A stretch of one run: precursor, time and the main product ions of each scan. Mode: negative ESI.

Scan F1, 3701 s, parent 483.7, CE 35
strong (>30%): 438.3 447.5 448.4
medium (5-30%): 316.1 387.0 411.1 415.1 420.8 424.1 437.4 446.5 454.2 465.2 466.1

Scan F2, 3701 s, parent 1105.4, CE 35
strong (>30%): 764.1 1085.9 1087.5 1095.9 1103.1
medium (5-30%): 1069.8

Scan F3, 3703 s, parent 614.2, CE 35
strong (>30%): 471.4 517.2 550.7 567.6 568.5 569.2 569.9 570.6 587.3 594.2 595.7 596.5 597.5 598.8

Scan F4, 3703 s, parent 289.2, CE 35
strong (>30%): 271.3

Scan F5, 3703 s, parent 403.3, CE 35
strong (>30%): 339.3 357.2 385.1
medium (5-30%): 186.9 261.2 307.0 341.3 343.1 345.1 358.2 359.2 367.4 371.1 376.0

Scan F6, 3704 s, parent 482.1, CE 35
strong (>30%): 213.0 215.8 419.4 425.5 435.4 436.4 446.0 447.6 462.4 464.2
medium (5-30%): 386.3 428.6 463.2 465.1

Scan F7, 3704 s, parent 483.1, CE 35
strong (>30%): 299.1 386.9 436.2 437.1 437.7 447.5 465.2 474.7
medium (5-30%): 310.8 393.4 399.0 415.1 445.2 473.8

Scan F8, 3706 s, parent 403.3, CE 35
strong (>30%): 339.2 357.1 385.2
medium (5-30%): 162.8 246.8 254.7 271.1 273.0 306.8 311.3 316.9 341.4 346.9 367.4

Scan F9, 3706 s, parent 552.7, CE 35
strong (>30%): 221.9 456.3 507.1 508.3 514.4
medium (5-30%): 203.8 294.2 452.1 457.4 484.9 506.1 516.3 535.1 552.7

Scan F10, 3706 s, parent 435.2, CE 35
strong (>30%): 389.2 399.3 416.3 417.1
medium (5-30%): 235.2 304.7 321.3 329.5 335.2 338.7 345.3 367.0 400.2 423.2

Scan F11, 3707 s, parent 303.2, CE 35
strong (>30%): 285.3
weak (<5%): 241.3 257.0 259.0 287.2

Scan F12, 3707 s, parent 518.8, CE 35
strong (>30%): 482.2
medium (5-30%): 423.2 446.3 455.1 456.3 472.3 473.2 474.6 480.3 483.1
weak (<5%): 462.1 500.3 501.4 510.4

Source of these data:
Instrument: LTQ-FT (Thermo Fisher Scientific)
Sample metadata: a blank or control run
Project: LC-MS analysis of parsley
